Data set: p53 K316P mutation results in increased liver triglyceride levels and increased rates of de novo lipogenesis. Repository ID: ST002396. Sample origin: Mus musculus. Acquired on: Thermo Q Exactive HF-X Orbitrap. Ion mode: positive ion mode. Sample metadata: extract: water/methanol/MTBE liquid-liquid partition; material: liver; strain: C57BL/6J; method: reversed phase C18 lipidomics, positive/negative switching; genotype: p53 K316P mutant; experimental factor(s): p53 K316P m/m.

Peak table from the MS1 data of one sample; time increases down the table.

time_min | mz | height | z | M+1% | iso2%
10.67 | 218.684 | 9.5e6 | - | - | -
10.69 | 1578.145 | 2.7e7 | 1 | 85 | -
10.69 | 330.279 | 2.4e7 | 1 | 18 | -
10.69 | 1528.133 | 1.5e7 | 1 | 94 | -
10.69 | 310.310 | 1.1e7 | - | - | -
10.69 | 361.274 | 6.9e6 | - | - | -
10.69 | 482.324 | 5.4e6 | - | - | -
10.71 | 1558.073 | 1.9e7 | 1 | 112 | -
10.71 | 806.511 | 7.9e6 | - | - | -
10.73 | 684.557 | 2.3e7 | 1 | 43 | -
10.73 | 282.279 | 1.9e7 | - | - | -
10.73 | 385.274 | 1.6e7 | 1 | 21 | -
10.73 | 791.615 | 1.5e7 | - | - | -
10.73 | 339.290 | 1.4e7 | - | - | -
10.73 | 667.530 | 1.3e7 | - | - | -
10.73 | 623.504 | 6.4e6 | - | - | -
10.73 | 311.237 | 5.6e6 | - | - | -
10.73 | 773.587 | 5.0e6 | - | - | -
10.76 | 1646.213 | 1.0e7 | 1 | 106 | -
10.76 | 1603.142 | 9.8e6 | - | - | -
10.76 | 851.578 | 6.5e6 | 1 | 38 | -
10.78 | 1590.174 | 8.7e6 | 1 | 45 | -
10.78 | 1618.180 | 5.0e6 | 1 | 83 | -
10.78 | 1608.210 | 4.6e6 | - | - | -
10.78 | 652.539 | 4.5e6 | - | - | -
10.78 | 1502.118 | 3.6e6 | 1 | 56 | -
10.78 | 522.598 | 3.0e6 | - | - | -
10.78 | 1575.113 | 3.0e6 | - | - | -
10.78 | 1462.089 | 2.9e6 | 1 | 110 | -
10.80 | 1520.101 | 2.7e7 | 1 | 100 | 72
10.80 | 665.550 | 6.3e6 | - | - | -
10.82 | 1586.214 | 2.6e7 | 1 | 112 | 56
10.82 | 1612.226 | 2.5e7 | 1 | 76 | 44
10.82 | 1510.084 | 2.0e7 | 1 | 99 | -
10.82 | 1568.165 | 1.9e7 | 1 | 106 | -
10.82 | 1610.219 | 1.4e7 | 1 | 98 | -
10.82 | 306.279 | 1.1e7 | - | - | -
10.82 | 1564.168 | 1.1e7 | - | - | -
10.82 | 611.540 | 1.0e7 | - | - | -
10.82 | 1518.149 | 9.4e6 | 1 | 74 | -
10.82 | 782.511 | 7.0e6 | - | - | -
10.82 | 851.634 | 6.9e6 | - | - | -
10.82 | 1504.130 | 6.2e6 | - | - | -
10.84 | 1534.086 | 1.0e7 | 1 | 111 | -
10.84 | 1545.174 | 7.5e6 | - | - | -
10.84 | 723.494 | 3.8e6 | - | - | -
10.86 | 1526.118 | 1.8e7 | 1 | 104 | -
10.86 | 850.572 | 1.1e7 | - | - | -
10.86 | 840.575 | 8.2e6 | - | - | -
10.86 | 764.615 | 7.4e6 | - | - | -
10.86 | 846.597 | 6.9e6 | 1 | 57 | -
10.86 | 657.583 | 4.3e6 | - | - | -
10.86 | 798.598 | 4.1e6 | - | - | -
10.86 | 785.651 | 3.8e6 | - | - | -
10.89 | 1532.202 | 1.6e7 | 1 | 88 | 44
10.89 | 1559.217 | 1.3e7 | - | - | -
10.89 | 1550.118 | 9.8e6 | 1 | 87 | -
10.89 | 829.678 | 5.0e6 | - | - | -
10.89 | 740.523 | 3.0e6 | - | - | -
10.89 | 1602.141 | 2.9e6 | - | - | -
10.91 | 768.588 | 2.0e7 | 1 | 44 | -
10.91 | 797.654 | 1.6e7 | 1 | 67 | 20
10.91 | 1504.888 | 1.5e7 | 1 | 89 | 42
10.91 | 780.588 | 1.1e7 | 1 | 41 | -
10.91 | 818.602 | 9.7e6 | - | - | -
10.91 | 1506.183 | 8.7e6 | 1 | 75 | -
10.91 | 833.588 | 7.3e6 | - | - | -
10.91 | 1674.239 | 7.2e6 | 1 | 102 | 79
10.91 | 1576.127 | 5.8e6 | 1 | 78 | -
10.91 | 764.522 | 4.3e6 | 1 | 59 | -
10.91 | 756.551 | 3.4e6 | 1 | 56 | -
10.91 | 875.788 | 2.6e6 | - | - | -
10.91 | 848.556 | 2.1e6 | - | - | -
10.93 | 742.572 | 1.6e7 | 1 | 46 | -
10.93 | 1562.112 | 1.2e7 | 1 | 91 | -
10.93 | 848.654 | 1.2e7 | 1 | 61 | -
10.93 | 816.549 | 1.1e7 | 1 | 53 | -
10.93 | 1584.224 | 7.8e6 | 1 | 80 | -
10.93 | 1464.896 | 6.1e6 | 1 | 80 | -
10.93 | 1520.203 | 6.0e6 | 1 | 74 | -
10.93 | 900.588 | 5.7e6 | - | - | -
10.93 | 1588.122 | 5.6e6 | 1 | 93 | -
10.93 | 1630.178 | 5.0e6 | 1 | 83 | -
10.93 | 1700.259 | 4.4e6 | 1 | 106 | -
10.93 | 841.581 | 4.2e6 | - | - | -
10.93 | 914.664 | 3.0e6 | - | - | -
10.93 | 793.625 | 2.3e6 | - | - | -
10.93 | 858.597 | 2.3e6 | - | - | -
10.93 | 1617.169 | 1.8e6 | - | - | -
10.93 | 1645.196 | 1.7e6 | - | - | -
10.93 | 1092.767 | 1.5e6 | - | - | -
10.95 | 1564.132 | 2.2e7 | 1 | 76 | 50
10.95 | 1639.244 | 1.1e7 | - | - | -
10.95 | 669.546 | 1.0e7 | 1 | 41 | -
10.95 | 1632.195 | 9.3e6 | 1 | 82 | -
10.95 | 663.454 | 8.8e6 | - | - | -
10.95 | 1662.246 | 7.0e6 | 1 | 118 | 66
10.95 | 876.589 | 6.3e6 | - | - | -
10.95 | 790.563 | 5.0e6 | 1 | 53 | -
10.95 | 1279.827 | 2.9e6 | - | - | -
10.95 | 1586.115 | 2.6e6 | 1 | 106 | -
10.95 | 491.373 | 2.0e6 | - | - | -
10.95 | 716.523 | 1.6e6 | - | - | -
10.95 | 1186.848 | 1.4e6 | - | - | -
10.97 | 599.503 | 2.7e7 | 1 | 42 | -
10.97 | 655.470 | 2.6e7 | 1 | 40 | 12
10.97 | 1438.879 | 1.9e7 | 1 | 68 | 48
10.97 | 287.237 | 1.6e7 | 1 | 25 | -
10.97 | 625.519 | 1.3e7 | 1 | 42 | -
10.97 | 681.486 | 1.2e7 | 1 | 41 | 25
10.97 | 269.226 | 1.2e7 | - | - | -
10.97 | 686.572 | 7.4e6 | 1 | 58 | -
10.97 | 387.289 | 6.9e6 | - | - | -
10.97 | 584.561 | 4.1e6 | - | - | -
10.97 | 808.525 | 2.9e6 | - | - | -
10.97 | 835.281 | 2.7e6 | - | - | -
10.97 | 1494.848 | 2.7e6 | - | - | -
10.97 | 332.295 | 2.6e6 | - | - | -
10.97 | 749.508 | 2.6e6 | - | - | -
10.97 | 264.269 | 2.6e6 | - | - | -
10.97 | 696.650 | 2.4e6 | - | - | -
10.97 | 877.803 | 1.5e6 | - | - | -
11.00 | 1552.131 | 2.0e7 | 1 | 88 | -
11.00 | 1548.134 | 7.7e6 | 1 | 83 | -
11.00 | 691.529 | 7.2e6 | 1 | 55 | -
11.00 | 1546.113 | 5.0e6 | 1 | 82 | -
11.00 | 330.279 | 2.6e6 | - | - | -
11.00 | 707.503 | 2.0e6 | - | - | -
11.00 | 663.495 | 2.0e6 | - | - | -
11.00 | 873.775 | 1.6e6 | - | - | -
11.00 | 296.295 | 1.5e6 | - | - | -
11.02 | 1504.112 | 2.5e7 | 1 | 98 | 51
11.02 | 1534.122 | 2.0e7 | 1 | 89 | -
11.02 | 392.293 | 1.4e7 | 1 | 23 | -
11.02 | 804.553 | 1.3e7 | 1 | 48 | -
11.02 | 584.526 | 1.1e7 | 1 | 41 | -
11.02 | 1520.106 | 9.9e6 | 1 | 98 | -
11.02 | 732.553 | 6.7e6 | 1 | 69 | -
11.02 | 294.316 | 5.9e6 | - | - | -
11.02 | 1253.810 | 5.8e6 | 1 | 65 | -
11.02 | 1497.108 | 5.1e6 | - | - | -
11.02 | 523.473 | 4.5e6 | - | - | -
11.02 | 285.221 | 4.1e6 | - | - | -
11.02 | 591.536 | 3.7e6 | - | - | -
11.02 | 484.283 | 3.7e6 | - | - | -
11.02 | 604.603 | 3.7e6 | 1 | 55 | -
11.02 | 1532.139 | 3.6e6 | - | - | -
11.02 | 285.242 | 3.2e6 | - | - | -
11.02 | 766.656 | 3.0e6 | 1 | 46 | -
11.02 | 1235.798 | 2.6e6 | 1 | 79 | -
11.02 | 820.524 | 2.4e6 | - | - | -
11.02 | 268.264 | 2.2e6 | - | - | -
11.02 | 1203.857 | 1.8e6 | - | - | -
11.02 | 343.296 | 1.3e6 | - | - | -
11.04 | 832.584 | 1.5e7 | - | - | -
11.04 | 796.526 | 3.6e6 | - | - | -
11.04 | 1237.814 | 3.6e6 | 1 | 70 | -
11.04 | 820.621 | 2.6e6 | - | - | -
11.04 | 881.756 | 2.3e6 | - | - | -
11.04 | 439.378 | 2.1e6 | - | - | -
11.04 | 537.488 | 2.0e6 | - | - | -
11.04 | 828.551 | 1.8e6 | - | - | -
11.04 | 879.742 | 1.7e6 | - | - | -
11.04 | 764.575 | 1.6e6 | - | - | -
11.04 | 563.466 | 1.5e6 | - | - | -
11.04 | 340.394 | 1.5e6 | - | - | -
11.04 | 388.394 | 1.3e6 | - | - | -
11.06 | 702.543 | 2.5e7 | 1 | 44 | 12
11.06 | 850.631 | 1.3e7 | - | - | -
11.06 | 886.631 | 9.4e6 | 1 | 49 | -
11.06 | 716.595 | 5.6e6 | - | - | -
11.06 | 780.550 | 5.3e6 | 1 | 61 | -
11.06 | 561.525 | 3.4e6 | - | - | -
11.06 | 824.654 | 2.6e6 | - | - | -
11.06 | 717.543 | 2.0e6 | - | - | -
11.06 | 900.803 | 1.7e6 | - | - | -
11.06 | 383.316 | 1.2e6 | - | - | -
11.06 | 355.285 | 1.2e6 | - | - | -
11.08 | 1208.004 | 7.5e6 | 1 | 105 | 32
11.08 | 848.613 | 7.1e6 | - | - | -
11.08 | 842.565 | 4.4e6 | - | - | -
11.08 | 1541.171 | 3.6e6 | - | - | -
11.08 | 573.488 | 1.9e6 | - | - | -
11.11 | 679.566 | 2.7e7 | 1 | 42 | -
11.11 | 593.514 | 2.1e7 | 1 | 42 | -
11.11 | 657.485 | 2.0e7 | 1 | 44 | -
11.11 | 755.576 | 1.1e7 | 1 | 29 | -
11.11 | 1234.020 | 8.2e6 | 1 | 86 | 38
11.11 | 245.226 | 5.9e6 | - | - | -
11.11 | 781.594 | 4.2e6 | - | - | -
11.11 | 1567.168 | 2.5e6 | - | - | -
11.13 | 263.237 | 1.5e7 | 1 | 18 | -
11.13 | 1676.261 | 1.1e7 | 1 | 101 | 55
11.13 | 1608.195 | 1.1e7 | 1 | 74 | -
11.13 | 890.664 | 1.1e7 | 1 | 60 | -
11.13 | 617.551 | 1.0e7 | 1 | 42 | -
11.13 | 742.614 | 1.0e7 | 1 | 60 | -
11.13 | 818.567 | 9.3e6 | 1 | 62 | -
11.13 | 1634.214 | 8.2e6 | 1 | 83 | -
11.13 | 1593.170 | 6.8e6 | - | - | -
